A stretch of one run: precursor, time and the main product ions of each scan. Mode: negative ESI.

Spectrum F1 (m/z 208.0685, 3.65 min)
low (below 5%): 88.0378
mid (5-30%): 80.9662
high (above 30% of base peak): 79.9566

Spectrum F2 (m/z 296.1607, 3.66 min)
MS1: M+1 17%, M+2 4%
high (above 30% of base peak): 41.9982 / 42.9994 / 58.0349 / 79.9578 / 106.0274 / 109.0406 / 111.0527 / 121.0453 / 121.0546 / 128.0304 / 133.0212 / 146.8600 / 150.0840 / 164.0578

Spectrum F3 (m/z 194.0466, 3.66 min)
mid (5-30%): 70.9433 / 108.0422 / 156.8444 / 158.8339 / 178.0493
high (above 30% of base peak): 79.9553 / 79.9641 / 92.0267 / 93.0364 / 107.0470 / 116.0731 / 194.0493

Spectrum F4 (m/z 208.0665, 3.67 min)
low (below 5%): 74.0224 / 88.0405 / 119.0500
mid (5-30%): 80.9649
high (above 30% of base peak): 79.9553

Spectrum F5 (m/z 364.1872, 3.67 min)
mid (5-30%): 41.9973 / 57.0320 / 74.0236 / 104.0401 / 114.0369 / 120.9773 / 129.0325 / 130.0848 / 141.0657 / 145.0623 / 172.1074 / 177.1000 / 186.1127 / 186.1223 / 227.0691 / 228.1672
high (above 30% of base peak): 103.0378 / 164.0704

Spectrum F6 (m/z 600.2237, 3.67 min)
low (below 5%): 126.0239 / 163.0479 / 189.0669 / 207.0495 / 255.1193 / 260.0672 / 319.0968 / 442.1356 / 447.1578 / 562.4669 / 565.2897
mid (5-30%): 163.0407 / 181.0543 / 319.1118 / 565.2196 / 565.2563
high (above 30% of base peak): 564.2479

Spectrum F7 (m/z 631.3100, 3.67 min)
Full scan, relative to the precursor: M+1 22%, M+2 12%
low (below 5%): 262.7913 / 389.1928 / 447.1548 / 500.9977 / 600.3170 / 613.1124 / 613.2933
mid (5-30%): 601.3054
high (above 30% of base peak): 564.2379 / 631.3063

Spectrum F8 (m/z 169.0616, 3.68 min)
mid (5-30%): 41.9964 / 56.0483 / 80.9637 / 81.9541 / 88.0365 / 88.0418 / 94.9819 / 100.0362 / 124.0004 / 166.0110
high (above 30% of base peak): 79.9591 / 106.9816

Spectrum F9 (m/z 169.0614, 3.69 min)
mid (5-30%): 42.0010 / 68.0502 / 94.9244 / 94.9874 / 124.9866
high (above 30% of base peak): 41.9955 / 79.9579 / 88.0392

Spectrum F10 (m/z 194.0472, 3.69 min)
high (above 30% of base peak): 70.9469 / 79.9516 / 80.9624 / 92.0227 / 93.0324 / 106.9830 / 107.0499 / 108.0481 / 116.0716

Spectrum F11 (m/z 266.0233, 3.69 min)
low (below 5%): 41.9973 / 80.9649 / 85.0368 / 88.0418 / 89.0361 / 144.1246 / 163.0408
mid (5-30%): 43.0004 / 79.9591 / 92.9267 / 107.0543 / 108.0189 / 133.0148 / 176.0637 / 180.0631 / 222.0745
high (above 30% of base peak): 150.0427 / 208.0638

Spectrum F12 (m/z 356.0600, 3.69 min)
mid (5-30%): 72.9408 / 87.9733 / 96.9641 / 138.9658 / 145.0268 / 146.8686 / 180.9787 / 188.0115 / 198.9935 / 213.9954 / 230.0666 / 248.0766 / 302.9290 / 312.0454
high (above 30% of base peak): 120.9789 / 232.0080 / 294.0417 / 338.0448

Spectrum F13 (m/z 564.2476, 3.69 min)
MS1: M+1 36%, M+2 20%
low (below 5%): 88.0378 / 103.0464 / 126.0098 / 172.1111 / 244.1220 / 266.1115 / 534.2865 / 545.9937
mid (5-30%): 103.0379 / 116.0686 / 126.0224 / 186.1320 / 189.0669 / 260.0809 / 319.1094 / 447.1638 / 528.0912
high (above 30% of base peak): 564.2514

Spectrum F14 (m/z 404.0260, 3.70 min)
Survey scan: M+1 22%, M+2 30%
mid (5-30%): 110.0495 / 111.0556 / 125.0714 / 130.0833 / 165.1449 / 177.1449 / 180.9409 / 183.1572 / 195.1490 / 204.0660 / 237.1558
high (above 30% of base peak): 74.0248 / 198.9518 / 234.1597 / 235.1455 / 252.1721 / 284.1653 / 296.1611

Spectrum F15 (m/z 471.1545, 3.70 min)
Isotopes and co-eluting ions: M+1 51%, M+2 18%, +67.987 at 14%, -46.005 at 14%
mid (5-30%): 98.0199 / 130.0881 / 181.0468 / 206.0641 / 222.0766 / 249.0602 / 258.9265 / 263.0191
high (above 30% of base peak): 145.0640 / 178.0887 / 226.0856 / 247.0838 / 248.0677 / 385.1507 / 409.1460 / 427.1695 / 429.1466 / 471.1529

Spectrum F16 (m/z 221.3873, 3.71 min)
low (below 5%): 41.0043 / 70.0279 / 74.0273 / 93.0080 / 98.0617 / 136.0789 / 178.0887
mid (5-30%): 63.9649 / 72.0089 / 78.9883 / 93.0351 / 106.0462
high (above 30% of base peak): 42.0001 / 58.0317 / 107.0499 / 119.0516 / 163.0390 / 180.0668

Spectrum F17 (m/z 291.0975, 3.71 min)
mid (5-30%): 58.0306 / 71.0156 / 78.9821 / 83.0223 / 89.0453 / 92.9267 / 102.0532 / 107.0499 / 108.0525 / 116.9240 / 131.0402 / 163.0372 / 253.0878
high (above 30% of base peak): 46.9969 / 74.0309 / 88.0458 / 119.0516 / 136.0789

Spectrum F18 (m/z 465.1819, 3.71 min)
high (above 30% of base peak): 59.0120 / 86.0153 / 127.0514 / 128.0273 / 145.0606 / 174.8725 / 187.0417 / 189.0669 / 212.0717 / 219.0153 / 222.0703 / 231.1142 / 241.1235 / 242.1195 / 260.0786 / 285.1444 / 433.2052 / 463.2350

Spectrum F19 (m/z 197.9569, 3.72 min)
low (below 5%): 41.9991 / 42.0046 / 119.0362 / 162.0446
high (above 30% of base peak): 160.8413 / 162.8380

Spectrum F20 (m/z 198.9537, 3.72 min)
mid (5-30%): 41.9991 / 111.0541 / 116.9255 / 128.0336 / 160.8395 / 161.8408 / 163.8365
high (above 30% of base peak): 43.0013 / 74.0236 / 162.8398

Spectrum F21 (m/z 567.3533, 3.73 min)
mid (5-30%): 127.0513 / 145.0572 / 178.0868 / 185.0522 / 214.1578 / 226.0750 / 227.1135 / 258.1378 / 297.1871 / 413.2746 / 431.1806 / 431.2069
high (above 30% of base peak): 567.3461

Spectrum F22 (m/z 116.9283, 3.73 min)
low (below 5%): 83.9351
mid (5-30%): 43.0197 / 116.9315
high (above 30% of base peak): 99.9280

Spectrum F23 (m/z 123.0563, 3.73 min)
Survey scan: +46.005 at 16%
mid (5-30%): 67.0293 / 83.9338 / 99.9238
high (above 30% of base peak): 79.9591

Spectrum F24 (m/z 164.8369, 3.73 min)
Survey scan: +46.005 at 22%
high (above 30% of base peak): 41.9991 / 77.0423 / 85.0341 / 93.0364 / 108.0466 / 120.0179 / 121.0205 / 162.8344 / 164.8362

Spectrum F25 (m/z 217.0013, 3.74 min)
low (below 5%): 65.0437 / 71.0120 / 129.0213 / 155.0703 / 157.1155 / 157.1261 / 160.8484 / 160.8948
mid (5-30%): 112.9934 / 119.0470 / 135.0465 / 153.0611 / 154.0571 / 156.9852 / 163.0353
high (above 30% of base peak): 59.0131 / 93.0323 / 137.0230

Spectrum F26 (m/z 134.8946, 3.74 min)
mid (5-30%): 134.8947
high (above 30% of base peak): 99.9266

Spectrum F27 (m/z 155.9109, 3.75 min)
mid (5-30%): 45.9956 / 59.0152 / 74.0297 / 99.9266 / 109.9257 / 118.9014 / 120.8954
high (above 30% of base peak): 61.9890

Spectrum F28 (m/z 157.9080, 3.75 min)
mid (5-30%): 86.0583 / 111.9102 / 114.9194
high (above 30% of base peak): 61.9890

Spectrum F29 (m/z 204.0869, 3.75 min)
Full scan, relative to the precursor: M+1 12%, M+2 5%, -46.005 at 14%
high (above 30% of base peak): 57.0415 / 58.0263 / 74.0224 / 103.0393 / 104.0573 / 116.0656 / 132.0474 / 133.0309 / 142.9276 / 159.0305 / 160.0422 / 166.8339

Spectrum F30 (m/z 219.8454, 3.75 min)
high (above 30% of base peak): 61.9890 / 93.0296 / 160.8413 / 164.0416 / 201.8260

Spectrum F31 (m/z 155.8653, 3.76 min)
low (below 5%): 45.9927 / 59.0142 / 95.9746 / 109.9213 / 118.8983 / 120.8892
mid (5-30%): 120.8985
high (above 30% of base peak): 61.9901

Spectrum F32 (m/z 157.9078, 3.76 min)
low (below 5%): 42.0010 / 60.0136 / 112.0425
high (above 30% of base peak): 61.9890

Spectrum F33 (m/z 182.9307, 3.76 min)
mid (5-30%): 45.9918 / 89.0241 / 95.0161 / 109.0157 / 109.0215 / 123.0057 / 136.0182 / 136.9342 / 144.9590 / 153.0072
high (above 30% of base peak): 61.9901

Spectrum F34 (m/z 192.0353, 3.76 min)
high (above 30% of base peak): 42.0019 / 61.9912 / 95.0120 / 120.0471 / 130.0400 / 148.0407

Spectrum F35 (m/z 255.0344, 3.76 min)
mid (5-30%): 43.0013 / 59.0131 / 72.9912 / 76.9658 / 94.9846 / 96.9613 / 111.0275 / 126.0365 / 135.0531 / 137.0213 / 163.0407 / 164.9355 / 166.8539 / 182.8530 / 193.0171 / 201.8300
high (above 30% of base peak): 93.0337 / 219.0173

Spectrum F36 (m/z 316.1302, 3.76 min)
high (above 30% of base peak): 41.9982 / 61.9879 / 74.0260 / 89.0254 / 94.9189 / 100.0053 / 111.0245 / 111.0527 / 116.9331 / 123.0556 / 153.0559 / 158.9933 / 175.0025 / 185.0504 / 194.9115 / 198.9518 / 225.9546 / 226.0876

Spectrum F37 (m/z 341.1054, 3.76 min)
high (above 30% of base peak): 92.9239 / 101.0026 / 115.0234 / 116.9240 / 123.0524 / 181.0505 / 185.0504 / 207.0515 / 226.0813 / 258.9897

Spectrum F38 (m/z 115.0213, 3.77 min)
high (above 30% of base peak): 41.0061 / 43.0022 / 43.0197 / 97.9308

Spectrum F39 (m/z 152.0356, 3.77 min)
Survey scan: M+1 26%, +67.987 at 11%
high (above 30% of base peak): 45.9946 / 79.9616 / 122.0366

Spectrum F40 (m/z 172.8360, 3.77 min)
high (above 30% of base peak): 42.9985 / 84.9382 / 101.0040 / 115.0188 / 136.9308

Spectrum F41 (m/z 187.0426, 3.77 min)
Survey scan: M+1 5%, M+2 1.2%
low (below 5%): 71.0143
mid (5-30%): 43.0003 / 187.0415
high (above 30% of base peak): 115.0203

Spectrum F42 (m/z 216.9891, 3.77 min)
low (below 5%): 79.9553 / 79.9603 / 96.9557 / 135.0464 / 156.9798 / 157.0344
mid (5-30%): 59.0141 / 89.0267 / 137.0245 / 187.0396
high (above 30% of base peak): 93.0336 / 115.0218

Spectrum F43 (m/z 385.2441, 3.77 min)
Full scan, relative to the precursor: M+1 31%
high (above 30% of base peak): 88.0404 / 94.9257 / 115.0806 / 138.9607 / 143.1141 / 252.9602 / 300.0473 / 385.2496

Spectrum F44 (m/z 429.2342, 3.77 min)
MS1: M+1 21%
high (above 30% of base peak): 59.0130 / 116.0730 / 301.0631 / 385.1972 / 385.2165 / 386.2127

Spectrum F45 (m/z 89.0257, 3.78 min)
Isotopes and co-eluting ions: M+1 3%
high (above 30% of base peak): 41.0061 / 43.0215

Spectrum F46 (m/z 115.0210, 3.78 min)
high (above 30% of base peak): 41.0025 / 41.0079 / 42.9985 / 43.0197 / 89.0214 / 97.9253

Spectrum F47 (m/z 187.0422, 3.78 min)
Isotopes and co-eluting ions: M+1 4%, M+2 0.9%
low (below 5%): 71.0131
mid (5-30%): 43.0003 / 187.0396
high (above 30% of base peak): 115.0218

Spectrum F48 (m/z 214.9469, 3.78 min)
low (below 5%): 99.0254 / 126.9341
mid (5-30%): 71.0131 / 187.0454
high (above 30% of base peak): 115.0203

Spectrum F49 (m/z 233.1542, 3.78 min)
high (above 30% of base peak): 59.0120 / 73.0284 / 74.0248 / 80.9156 / 87.0111 / 99.0240 / 100.0038 / 116.9330 / 126.9293 / 129.0196 / 142.9174 / 160.9856

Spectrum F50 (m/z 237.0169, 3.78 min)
high (above 30% of base peak): 115.0173 / 116.9299 / 144.9556 / 174.9987 / 219.0110 / 233.1499

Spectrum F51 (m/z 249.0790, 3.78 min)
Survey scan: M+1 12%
low (below 5%): 59.0130 / 61.0082 / 71.0143 / 99.0268 / 99.9223 / 129.0340 / 155.9621
mid (5-30%): 42.9985 / 155.9481 / 159.0499 / 177.0606 / 249.0777
high (above 30% of base peak): 89.0267 / 115.0218

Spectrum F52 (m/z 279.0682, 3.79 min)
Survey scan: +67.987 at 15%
high (above 30% of base peak): 100.9983 / 101.0082 / 115.0233 / 119.0423 / 119.0515 / 144.8710 / 146.8650 / 157.0291 / 163.0370 / 172.0188 / 207.0494 / 216.9902

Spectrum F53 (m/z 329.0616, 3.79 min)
high (above 30% of base peak): 89.0280 / 92.9306 / 94.9270 / 115.0218 / 146.8650 / 152.8838 / 167.0407 / 169.0553 / 172.0188

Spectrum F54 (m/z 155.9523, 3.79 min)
mid (5-30%): 59.0109 / 118.8967 / 120.9030
high (above 30% of base peak): 61.9933 / 99.9266

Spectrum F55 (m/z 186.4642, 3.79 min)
low (below 5%): 71.0131
mid (5-30%): 43.0003 / 114.0248
high (above 30% of base peak): 115.0203

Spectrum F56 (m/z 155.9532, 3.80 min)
mid (5-30%): 59.0109 / 83.9286 / 99.9195 / 120.8984
high (above 30% of base peak): 61.9900 / 99.9280 / 118.9013

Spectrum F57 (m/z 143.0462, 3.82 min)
high (above 30% of base peak): 74.0247

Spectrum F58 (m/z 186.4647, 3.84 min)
low (below 5%): 71.0154 / 114.0232
mid (5-30%): 42.9993
high (above 30% of base peak): 115.0201

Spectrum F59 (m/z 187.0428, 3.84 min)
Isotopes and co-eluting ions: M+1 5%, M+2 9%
low (below 5%): 71.0142
mid (5-30%): 42.9993 / 187.0414
high (above 30% of base peak): 115.0201

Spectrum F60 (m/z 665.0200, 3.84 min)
low (below 5%): 99.0589 / 111.0510 / 165.0164 / 211.0106 / 401.0624 / 417.0101 / 474.9476
mid (5-30%): 143.0433 / 401.0455 / 437.0087 / 474.9660 / 474.9843 / 607.0757 / 629.0370 / 665.0151
high (above 30% of base peak): 155.0438 / 189.0337 / 452.9907

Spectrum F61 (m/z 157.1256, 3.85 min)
mid (5-30%): 41.9981
high (above 30% of base peak): 59.0162 / 111.0228

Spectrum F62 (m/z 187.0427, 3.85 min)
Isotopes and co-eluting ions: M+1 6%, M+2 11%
low (below 5%): 71.0130
mid (5-30%): 42.9993 / 187.0414
high (above 30% of base peak): 115.0201

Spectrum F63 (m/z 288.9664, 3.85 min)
mid (5-30%): 187.0394
high (above 30% of base peak): 115.0201

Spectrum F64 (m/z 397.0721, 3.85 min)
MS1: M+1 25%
low (below 5%): 115.0262 / 186.0453
high (above 30% of base peak): 187.0433

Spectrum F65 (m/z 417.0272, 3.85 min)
mid (5-30%): 111.0584 / 143.0484 / 190.0396
high (above 30% of base peak): 155.0455 / 189.0337

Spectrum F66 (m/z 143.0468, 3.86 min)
high (above 30% of base peak): 61.0213 / 70.0277 / 74.0162

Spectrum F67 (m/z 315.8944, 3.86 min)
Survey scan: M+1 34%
high (above 30% of base peak): 89.0226 / 111.0198 / 116.0153 / 127.8680 / 143.0399 / 155.0122 / 155.0455 / 160.8410 / 164.8773 / 184.9773 / 188.9409 / 189.0374 / 207.8951

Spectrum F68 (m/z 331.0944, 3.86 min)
high (above 30% of base peak): 71.0177 / 89.0239 / 101.0292 / 101.0448 / 115.0096 / 127.0431 / 155.0437 / 157.0342 / 187.0432 / 229.0569 / 331.0917

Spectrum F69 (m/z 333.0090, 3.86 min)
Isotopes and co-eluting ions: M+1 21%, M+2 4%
low (below 5%): 176.9949
mid (5-30%): 155.0087
high (above 30% of base peak): 111.0213

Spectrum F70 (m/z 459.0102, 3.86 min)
low (below 5%): 143.0533 / 152.9913 / 176.9930 / 190.0337 / 211.0207 / 369.0597
mid (5-30%): 111.0568 / 143.0416 / 155.0122 / 155.0437 / 176.9855 / 187.0413 / 213.0032 / 401.0285 / 401.0453
high (above 30% of base peak): 111.0213 / 189.0316 / 246.9926

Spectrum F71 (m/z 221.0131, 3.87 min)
mid (5-30%): 76.9718 / 94.9817 / 221.0135
high (above 30% of base peak): 130.9852 / 148.9942

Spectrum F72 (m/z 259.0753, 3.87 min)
mid (5-30%): 59.0119 / 82.0277 / 94.9803 / 111.0228 / 112.0363 / 139.0881 / 167.0786 / 202.8209 / 203.8267 / 204.8269 / 205.8458 / 221.0031 / 221.0156 / 222.8430
high (above 30% of base peak): 46.9948 / 89.0199 / 130.9803 / 148.9925

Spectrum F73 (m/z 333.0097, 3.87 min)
low (below 5%): 176.9911
mid (5-30%): 155.0122
high (above 30% of base peak): 111.0198

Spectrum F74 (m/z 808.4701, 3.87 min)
low (below 5%): 122.9805 / 481.1317 / 493.1366 / 677.2201 / 737.3564 / 748.9590 / 759.3699
mid (5-30%): 111.0198 / 155.0087 / 749.3782 / 749.3974
high (above 30% of base peak): 808.4584

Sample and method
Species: Homo sapiens
Acquired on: ABI Sciex 6600 TripleTOF
Sample: strain: PLC/PRF/5 (PLC) hepatocellular carcinoma cell line; material: Cultured cells; genotype: circLARP2 knockout; chromatography: HILIC; ACQUITY UPLC BEH Amide (100 x 2.1mm,1.7um)
Project: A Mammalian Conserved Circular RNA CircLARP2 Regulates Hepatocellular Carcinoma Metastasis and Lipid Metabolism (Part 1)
